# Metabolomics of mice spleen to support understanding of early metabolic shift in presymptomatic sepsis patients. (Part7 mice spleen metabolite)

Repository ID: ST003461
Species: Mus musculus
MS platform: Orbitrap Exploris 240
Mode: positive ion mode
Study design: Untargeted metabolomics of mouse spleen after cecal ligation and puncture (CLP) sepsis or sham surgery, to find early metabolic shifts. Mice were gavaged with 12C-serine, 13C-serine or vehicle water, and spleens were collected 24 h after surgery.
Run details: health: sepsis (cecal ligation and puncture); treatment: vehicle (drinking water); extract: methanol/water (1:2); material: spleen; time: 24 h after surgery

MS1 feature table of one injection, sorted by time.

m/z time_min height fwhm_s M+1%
558.351 8.27 4.2e5 3 -
99.008 8.27 2.7e5 3 -
343.209 8.27 2.3e5 3 -
297.082 8.28 2.2e6 3 -
288.290 8.28 1.7e6 3 17
491.309 8.28 1.5e6 3 61
469.296 8.28 1.1e6 3 56
315.093 8.28 9.1e5 3 -
337.075 8.28 8.2e5 3 24
224.062 8.28 6.5e5 3 -
225.061 8.28 6.1e5 3 -
299.062 8.28 5.7e5 3 -
332.120 8.28 5.6e5 3 -
430.888 8.28 5.3e5 3 -
298.082 8.28 5.1e5 3 -
788.479 8.28 4.9e5 3 -
447.784 8.28 4.1e5 3 -
288.253 8.28 4.0e5 3 -
337.271 8.28 3.6e5 12 -
832.507 8.28 3.5e5 3 -
299.078 8.28 3.3e5 3 -
452.870 8.28 2.8e5 3 -
428.891 8.28 2.7e5 3 -
454.867 8.28 2.5e5 3 -
268.227 8.29 6.9e5 3 -
744.453 8.29 4.7e5 4 -
656.401 8.29 4.0e5 3 -
325.201 8.31 5.5e5 3 -
689.427 8.31 5.1e5 4 76
711.440 8.31 2.4e5 3 75
567.364 8.31 2.4e5 3 -
645.401 8.32 1.3e6 3 64
667.414 8.32 8.1e5 4 70
185.154 8.32 4.5e5 4 -
167.143 8.32 3.8e5 3 -
267.157 8.32 2.7e5 3 -
279.195 8.32 2.5e5 3 -
601.375 8.34 2.5e6 3 62
623.388 8.34 1.8e6 3 67
209.190 8.34 9.1e5 3 -
191.179 8.34 8.7e5 4 15
135.117 8.34 4.4e5 3 -
249.183 8.35 9.4e5 4 15
310.201 8.35 6.7e5 3 -
153.127 8.35 3.4e5 4 -
315.157 8.35 2.7e5 3 -
237.185 8.35 2.6e5 8 -
327.078 8.36 2.4e6 3 22
294.206 8.36 1.1e6 3 20
221.117 8.36 4.9e5 3 -
920.559 8.36 4.3e5 3 68
272.258 8.36 3.6e5 4 -
964.583 8.36 2.8e5 3 -
460.781 8.36 2.4e5 9 -
447.283 8.37 2.1e6 3 52
788.479 8.37 1.6e6 3 45
425.270 8.37 1.4e6 3 52
832.505 8.37 1.2e6 3 37
876.531 8.37 8.6e5 3 41
277.180 8.37 2.8e5 5 -
416.756 8.37 2.8e5 3 -
307.248 8.37 2.5e5 5 -
700.427 8.38 2.2e6 3 36
656.400 8.38 2.1e6 3 33
744.453 8.38 2.0e6 3 45
231.159 8.38 1.5e6 3 15
189.073 8.38 1.4e6 80 8
175.096 8.38 7.9e5 3 -
403.257 8.38 7.1e5 3 46
101.023 8.38 5.1e5 3 -
211.169 8.38 4.4e5 10 -
269.173 8.38 4.2e5 3 -
119.034 8.38 3.5e5 3 -
392.243 8.38 2.7e5 3 -
394.743 8.38 2.3e5 3 -
612.374 8.39 1.7e6 3 35
568.348 8.39 1.3e6 3 33
524.322 8.39 9.5e5 3 31
480.296 8.39 6.5e5 3 -
436.269 8.39 5.2e5 3 -
309.206 8.40 1.9e6 3 18
297.204 8.41 6.3e5 61 -
367.257 8.41 5.1e5 3 -
239.164 8.43 1.8e6 3 14
183.102 8.43 5.0e5 4 -
256.191 8.43 4.9e5 3 -
330.227 8.43 3.1e5 3 -
165.091 8.43 2.4e5 5 -
86.060 8.43 2.3e5 4 -
310.201 8.45 8.7e5 3 -
368.301 8.45 4.1e5 3 -
205.159 8.45 3.8e5 3 -
265.180 8.45 2.3e5 4 -
198.185 8.46 3.1e5 4 -
301.248 8.47 6.3e5 3 -
289.194 8.47 2.3e5 3 -
291.195 8.48 1.1e6 4 20
331.188 8.48 9.2e5 3 18
165.055 8.48 3.7e5 3 -
253.143 8.48 3.0e5 5 -
365.278 8.50 9.1e5 3 -
240.232 8.50 4.2e5 3 -
186.185 8.50 2.9e5 3 -
280.248 8.51 7.9e5 3 -
263.222 8.51 4.8e5 4 -
277.180 8.52 2.4e6 4 19
354.285 8.52 1.9e6 3 17
203.107 8.52 1.6e6 4 17
221.117 8.52 1.2e6 4 14
238.144 8.52 6.0e5 4 -
320.243 8.52 4.4e5 6 -
294.206 8.52 4.0e5 4 -
315.135 8.52 3.7e5 4 -
230.211 8.53 4.5e5 4 -
235.169 8.61 1.2e6 3 13
256.300 8.61 8.2e5 5 22
267.157 8.67 7.8e5 4 -
189.112 8.67 6.7e5 4 -
129.055 8.67 6.5e5 4 -
87.044 8.67 6.0e5 4 -
297.243 8.69 5.1e5 4 -
337.235 8.69 4.8e5 3 -
332.280 8.69 4.8e5 3 -
279.232 8.69 4.4e5 3 -
315.253 8.69 3.1e5 3 -
382.296 8.70 4.1e5 4 -
698.264 8.70 2.4e5 57 -
181.159 8.70 2.4e5 3 -
315.264 8.71 8.2e5 6 19
219.174 8.74 3.6e5 8 -
212.201 8.75 4.9e5 5 -
279.204 8.75 3.1e5 4 -
163.075 8.75 2.7e5 5 -
682.290 8.77 5.5e5 59 -
98.984 8.77 3.3e5 3 -
177.127 8.77 2.9e5 5 -
211.109 8.77 2.5e5 3 -
269.211 8.80 2.5e5 6 -
635.151 8.80 2.4e5 4 -
429.340 8.81 1.9e6 4 -
315.301 8.81 1.7e6 4 19
841.653 8.81 1.6e6 3 -
467.239 8.81 1.4e6 4 23
540.269 8.81 1.4e6 4 44
213.149 8.81 1.2e6 4 -
444.362 8.81 1.1e6 4 26
376.293 8.81 1.1e6 4 -
879.552 8.81 9.6e5 3 46
863.587 8.81 8.1e5 3 56
91.738 8.81 7.5e5 3 -
413.320 8.81 6.6e5 3 -
93.628 8.81 5.7e5 3 -
868.655 8.81 5.3e5 3 -
316.321 8.81 5.3e5 4 -
581.232 8.81 4.9e5 4 -
513.244 8.81 4.4e5 4 -
457.357 8.81 4.3e5 3 -
657.427 8.81 4.1e5 3 81
93.853 8.81 4.1e5 3 -
503.290 8.81 4.0e5 4 -
412.336 8.81 3.3e5 3 -
107.588 8.81 3.2e5 3 -
613.170 8.81 3.2e5 4 -
271.238 8.81 3.1e5 4 -
843.557 8.81 2.7e5 4 -
497.272 8.81 2.7e5 3 -
202.078 8.82 2.0e6 5 16
451.276 8.82 9.7e5 4 33
203.086 8.82 5.6e5 5 -
474.354 8.82 4.3e5 4 -
783.552 8.83 1.3e6 3 48
349.259 8.83 7.0e5 3 -
778.597 8.83 6.1e5 3 -
267.172 8.83 4.7e5 4 -
257.211 8.84 1.3e6 4 17
310.310 8.84 1.3e6 12 21
366.285 8.84 7.7e5 3 -
387.214 8.84 7.2e5 3 -
380.301 8.84 3.3e5 3 -
310.201 8.84 3.2e5 3 -
335.125 8.85 1.4e6 3 21
239.070 8.85 3.0e5 3 -
351.099 8.85 2.9e5 3 -
248.258 8.86 4.7e5 3 -
344.185 8.86 2.5e5 3 -
163.039 8.88 1.6e6 5 -
266.209 8.88 1.3e6 3 17
195.102 8.88 5.3e5 3 -
265.216 8.88 4.9e5 4 -
223.097 8.88 3.6e5 3 -
269.248 8.89 5.4e5 4 -
332.292 8.89 2.9e5 9 -
309.119 8.90 3.1e5 3 -
361.222 8.92 1.7e6 4 24
383.204 8.92 8.8e5 3 20
129.055 8.92 6.9e5 3 -
203.128 8.92 4.5e5 4 -
378.249 8.92 2.7e5 3 -
186.121 8.92 2.4e5 3 -
297.082 8.93 2.4e6 3 -
